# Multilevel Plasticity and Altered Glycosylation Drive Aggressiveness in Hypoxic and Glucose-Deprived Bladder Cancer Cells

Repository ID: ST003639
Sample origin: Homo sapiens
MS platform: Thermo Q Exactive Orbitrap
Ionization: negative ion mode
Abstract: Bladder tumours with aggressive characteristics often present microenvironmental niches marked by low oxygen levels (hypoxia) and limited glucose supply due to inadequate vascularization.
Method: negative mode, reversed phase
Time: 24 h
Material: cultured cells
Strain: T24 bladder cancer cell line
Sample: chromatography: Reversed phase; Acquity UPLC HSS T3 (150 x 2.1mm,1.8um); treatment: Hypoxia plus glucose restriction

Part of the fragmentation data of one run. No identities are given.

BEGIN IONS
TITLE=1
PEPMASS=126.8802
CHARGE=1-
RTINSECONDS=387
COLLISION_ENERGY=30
53.2140 5
53.2310 5
73.7833 5
75.5748 5
77.5339 5
83.0493 6
85.3009 5
99.5120 6
126.8804 100
END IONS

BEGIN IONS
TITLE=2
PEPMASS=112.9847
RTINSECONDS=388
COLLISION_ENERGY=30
68.9945 100
112.9847 4
END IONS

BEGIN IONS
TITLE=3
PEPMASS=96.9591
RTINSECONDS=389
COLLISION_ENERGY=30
78.9579 7
79.9563 5
96.9591 100
END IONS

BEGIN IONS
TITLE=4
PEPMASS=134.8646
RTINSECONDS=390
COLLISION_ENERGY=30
73.8800 1
90.9973 1
91.9218 1
93.0336 1
134.8647 100
END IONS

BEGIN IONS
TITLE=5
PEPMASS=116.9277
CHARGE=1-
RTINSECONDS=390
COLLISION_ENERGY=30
66.0085 6
70.0293 1
71.0489 1
73.0283 2
77.9826 1
99.9248 25
100.9247 1
116.9277 100
END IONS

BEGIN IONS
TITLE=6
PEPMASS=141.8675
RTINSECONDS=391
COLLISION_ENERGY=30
85.9026 3
115.9077 3
123.9014 18
141.8675 100
END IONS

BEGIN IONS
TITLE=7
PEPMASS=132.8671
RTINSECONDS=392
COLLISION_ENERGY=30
61.9872 2
68.9945 11
112.9849 3
132.8671 100
END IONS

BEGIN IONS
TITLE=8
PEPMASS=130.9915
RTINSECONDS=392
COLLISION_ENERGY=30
61.9871 100
102.9880 3
END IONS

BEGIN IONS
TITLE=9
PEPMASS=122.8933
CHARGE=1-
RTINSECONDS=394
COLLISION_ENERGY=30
53.3729 8
87.9244 11
94.9371 10
96.5546 10
122.8933 100
END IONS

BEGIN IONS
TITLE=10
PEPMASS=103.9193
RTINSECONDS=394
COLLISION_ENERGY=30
53.1588 4
61.3555 4
61.9871 9
63.1253 4
64.6414 4
103.9192 100
END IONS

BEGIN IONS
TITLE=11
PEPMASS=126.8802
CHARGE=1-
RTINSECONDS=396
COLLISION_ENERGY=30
60.1219 4
69.6848 4
69.9902 4
82.6786 5
92.6283 9
94.2491 5
94.4257 5
126.8804 100
END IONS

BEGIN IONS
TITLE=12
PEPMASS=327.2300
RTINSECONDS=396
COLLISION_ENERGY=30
70.0286 23
80.0651 8
92.9193 14
96.0080 15
113.0347 17
114.0186 57
131.0460 20
135.9488 10
136.9098 12
164.9737 11
165.0634 19
212.2026 59
309.2204 100
327.2303 68
END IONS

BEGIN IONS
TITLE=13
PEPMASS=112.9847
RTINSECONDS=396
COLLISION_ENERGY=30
68.9946 100
112.9846 3
END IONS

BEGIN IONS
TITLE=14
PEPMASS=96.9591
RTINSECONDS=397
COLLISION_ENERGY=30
78.9579 6
79.9562 5
96.9591 100
END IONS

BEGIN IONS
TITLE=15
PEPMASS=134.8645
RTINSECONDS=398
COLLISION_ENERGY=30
73.8808 1
90.9236 1
134.8646 100
END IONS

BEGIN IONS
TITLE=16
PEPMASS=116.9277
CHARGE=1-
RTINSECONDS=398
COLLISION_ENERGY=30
59.0126 2
66.0084 7
73.0282 1
90.0084 2
97.8979 1
99.9248 22
116.9277 100
END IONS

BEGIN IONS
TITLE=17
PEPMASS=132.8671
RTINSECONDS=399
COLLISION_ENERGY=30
57.9376 1
61.9873 2
65.0517 1
68.9946 15
79.9758 1
101.8801 1
112.9845 6
125.1262 1
132.8671 100
END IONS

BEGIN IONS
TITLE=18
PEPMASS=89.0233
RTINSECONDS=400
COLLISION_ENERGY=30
71.0126 2
78.0183 1
87.0074 2
89.0233 100
END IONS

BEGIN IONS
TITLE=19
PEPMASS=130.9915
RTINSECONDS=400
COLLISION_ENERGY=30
61.9871 100
END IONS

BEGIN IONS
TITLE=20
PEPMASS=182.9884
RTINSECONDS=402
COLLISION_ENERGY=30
57.9744 10
61.9872 3
68.9945 61
94.9160 8
112.9847 100
138.9064 4
END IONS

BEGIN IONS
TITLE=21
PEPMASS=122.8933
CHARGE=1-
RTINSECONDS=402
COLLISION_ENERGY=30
58.0163 11
59.5092 11
60.2049 12
73.3759 13
87.4501 12
105.9348 14
106.4230 14
122.8931 100
END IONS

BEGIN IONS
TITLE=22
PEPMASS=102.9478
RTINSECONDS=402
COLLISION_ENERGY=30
57.0334 19
59.0128 25
68.9585 18
87.9245 100
END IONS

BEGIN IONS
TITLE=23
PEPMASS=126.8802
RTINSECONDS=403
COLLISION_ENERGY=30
53.3722 4
58.7222 4
72.9131 5
85.7480 4
86.7398 5
111.6989 5
126.8804 100
END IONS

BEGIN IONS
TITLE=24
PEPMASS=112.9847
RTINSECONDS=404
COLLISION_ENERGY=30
68.9946 100
112.9846 4
END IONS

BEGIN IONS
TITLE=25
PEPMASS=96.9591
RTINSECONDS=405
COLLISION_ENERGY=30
78.9580 6
79.9563 5
96.9591 100
END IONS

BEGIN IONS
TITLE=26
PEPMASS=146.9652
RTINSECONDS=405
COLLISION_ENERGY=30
61.9871 100
87.9242 26
102.9478 21
118.9652 5
END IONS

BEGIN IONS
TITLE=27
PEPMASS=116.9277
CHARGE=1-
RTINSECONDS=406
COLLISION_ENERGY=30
59.0126 1
63.9162 1
66.0085 5
67.0327 1
71.0489 1
73.0283 2
99.9249 23
116.9277 100
END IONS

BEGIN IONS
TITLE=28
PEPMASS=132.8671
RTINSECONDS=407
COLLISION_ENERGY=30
61.9871 2
68.9946 18
74.9883 1
112.9847 5
115.0026 1
132.8671 100
END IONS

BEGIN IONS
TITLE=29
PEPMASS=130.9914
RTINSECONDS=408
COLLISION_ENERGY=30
61.9872 100
END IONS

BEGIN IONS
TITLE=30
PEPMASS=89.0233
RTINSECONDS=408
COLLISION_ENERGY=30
71.0127 2
87.0076 2
89.0234 100
END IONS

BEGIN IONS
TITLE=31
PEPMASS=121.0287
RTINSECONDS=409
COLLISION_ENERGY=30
61.0935 3
61.9871 8
90.9977 4
93.0336 15
121.0287 100
END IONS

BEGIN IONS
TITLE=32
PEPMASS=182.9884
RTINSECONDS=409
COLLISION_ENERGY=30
57.9745 9
68.9946 56
94.9159 7
112.9847 100
138.9058 4
END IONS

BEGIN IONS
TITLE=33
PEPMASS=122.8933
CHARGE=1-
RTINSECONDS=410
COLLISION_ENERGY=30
63.0273 12
94.9794 17
95.0128 29
122.8933 100
END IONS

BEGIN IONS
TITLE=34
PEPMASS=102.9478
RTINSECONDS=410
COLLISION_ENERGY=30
57.0332 22
61.9870 24
73.9017 21
87.9241 100
END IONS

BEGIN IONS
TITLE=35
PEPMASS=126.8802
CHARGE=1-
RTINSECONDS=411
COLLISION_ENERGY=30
68.8685 6
77.7903 5
83.2693 6
105.1796 6
126.8803 100
END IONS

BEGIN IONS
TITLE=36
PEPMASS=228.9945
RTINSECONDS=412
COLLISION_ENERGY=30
80.8864 9
112.9846 54
138.9644 52
154.9601 17
165.0709 13
182.9547 100
197.9746 10
210.9502 14
END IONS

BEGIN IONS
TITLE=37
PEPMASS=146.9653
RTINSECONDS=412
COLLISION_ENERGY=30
61.9872 100
87.9243 28
102.9479 19
118.9654 4
END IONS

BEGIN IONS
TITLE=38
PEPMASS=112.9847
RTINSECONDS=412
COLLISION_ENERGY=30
68.9946 100
112.9850 3
END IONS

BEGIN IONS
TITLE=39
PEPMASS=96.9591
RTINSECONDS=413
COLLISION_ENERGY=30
78.9579 5
79.9563 6
96.9591 100
END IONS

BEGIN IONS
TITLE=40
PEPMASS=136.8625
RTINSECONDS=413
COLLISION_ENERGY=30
92.9190 71
93.0335 15
103.9192 4
104.9214 3
108.0206 6
113.0956 3
117.1390 3
136.8619 100
END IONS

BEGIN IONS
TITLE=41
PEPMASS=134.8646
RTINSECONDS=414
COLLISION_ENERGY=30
69.0515 1
93.0335 2
128.0127 1
134.8646 100
END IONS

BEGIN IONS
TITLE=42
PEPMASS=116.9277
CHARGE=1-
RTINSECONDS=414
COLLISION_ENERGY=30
53.9909 1
54.8928 1
59.0124 1
66.0087 8
73.0283 2
75.0386 1
85.8790 1
99.9249 24
116.9278 100
END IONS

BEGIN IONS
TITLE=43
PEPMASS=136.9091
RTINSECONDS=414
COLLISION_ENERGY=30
92.9189 100
93.0335 27
108.0207 20
109.9992 4
END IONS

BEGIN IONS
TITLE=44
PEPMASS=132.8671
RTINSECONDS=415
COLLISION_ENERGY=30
61.9872 1
63.9910 1
65.9632 1
68.9946 19
112.9850 8
115.0028 1
132.8672 100
END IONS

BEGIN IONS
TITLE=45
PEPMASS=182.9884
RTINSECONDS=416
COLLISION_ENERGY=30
57.9745 7
61.9870 3
68.9946 59
94.9161 6
112.9848 100
END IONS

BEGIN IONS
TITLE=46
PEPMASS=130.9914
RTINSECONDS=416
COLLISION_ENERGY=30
61.9871 100
END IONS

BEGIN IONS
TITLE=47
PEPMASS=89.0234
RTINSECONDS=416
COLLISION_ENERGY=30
68.1704 1
69.8925 1
70.6512 1
74.3229 1
75.7577 1
87.0079 2
89.0233 100
END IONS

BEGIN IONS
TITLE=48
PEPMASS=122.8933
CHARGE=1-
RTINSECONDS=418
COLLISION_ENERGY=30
56.9764 12
60.9750 13
95.0125 21
122.8933 100
END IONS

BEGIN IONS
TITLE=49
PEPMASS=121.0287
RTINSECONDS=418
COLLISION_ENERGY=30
50.9122 4
55.0034 4
61.9870 5
78.9247 4
93.0336 20
121.0284 100
END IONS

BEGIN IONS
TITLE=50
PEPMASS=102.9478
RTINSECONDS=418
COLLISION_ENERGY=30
61.9870 47
66.8800 51
87.9243 100
END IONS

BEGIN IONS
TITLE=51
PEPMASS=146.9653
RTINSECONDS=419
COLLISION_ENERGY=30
61.9871 100
87.9242 21
102.9478 14
118.9653 4
END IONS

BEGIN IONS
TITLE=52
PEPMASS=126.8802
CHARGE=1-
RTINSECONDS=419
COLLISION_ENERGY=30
54.1640 4
54.5732 4
66.8276 5
68.7562 6
75.4515 5
77.3355 5
78.7629 6
82.0375 5
85.0037 6
96.6126 6
126.8803 100
END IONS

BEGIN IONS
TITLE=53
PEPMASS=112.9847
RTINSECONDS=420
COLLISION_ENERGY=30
68.9946 100
112.9849 3
END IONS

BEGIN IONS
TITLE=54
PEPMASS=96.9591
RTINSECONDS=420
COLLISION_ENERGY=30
78.9579 7
79.9563 4
96.9591 100
END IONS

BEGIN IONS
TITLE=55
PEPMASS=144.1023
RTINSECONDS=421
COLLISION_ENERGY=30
78.8911 10
79.9562 100
80.9947 8
85.9290 34
99.0805 9
100.9525 13
115.9199 11
125.8984 8
END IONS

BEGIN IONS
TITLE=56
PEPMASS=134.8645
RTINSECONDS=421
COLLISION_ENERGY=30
72.1051 1
91.9220 2
93.0336 2
134.8647 100
END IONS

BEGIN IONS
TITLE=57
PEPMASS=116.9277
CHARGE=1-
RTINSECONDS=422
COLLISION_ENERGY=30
66.0085 7
73.0283 2
90.0088 1
99.9248 27
100.9246 2
116.9276 100
END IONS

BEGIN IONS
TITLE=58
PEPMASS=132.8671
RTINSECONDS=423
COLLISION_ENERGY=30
61.9870 2
68.9946 21
112.9847 7
132.8672 100
END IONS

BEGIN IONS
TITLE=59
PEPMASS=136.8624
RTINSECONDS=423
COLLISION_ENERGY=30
90.9745 3
92.9190 86
93.0334 14
93.9194 3
108.0204 6
108.9366 6
136.8622 100
END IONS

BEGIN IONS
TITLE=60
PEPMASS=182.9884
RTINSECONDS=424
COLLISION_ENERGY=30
57.9745 7
68.9946 60
94.9162 5
112.9847 100
END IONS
